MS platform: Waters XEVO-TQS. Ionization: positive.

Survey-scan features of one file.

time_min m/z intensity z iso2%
17.53 345.896 1.4e7 - -
17.58 311.909 2.3e7 - -
17.63 312.165 2.2e7 - -
17.69 312.357 1.3e7 - -
17.74 312.037 2.7e7 - -
17.74 311.781 2.0e7 - -
17.74 275.106 1.5e7 - -
17.79 311.973 2.2e7 - -
17.79 311.589 1.4e7 - -
17.85 311.845 2.4e7 - -
17.85 274.722 1.6e7 - -
18.00 312.229 2.1e7 - -
18.00 311.653 1.8e7 - -
18.06 311.717 1.9e7 - -
18.27 312.293 1.8e7 - -
18.37 312.101 2.3e7 - -
18.43 242.719 9.2e6 - -
18.90 242.783 9.3e6 - -
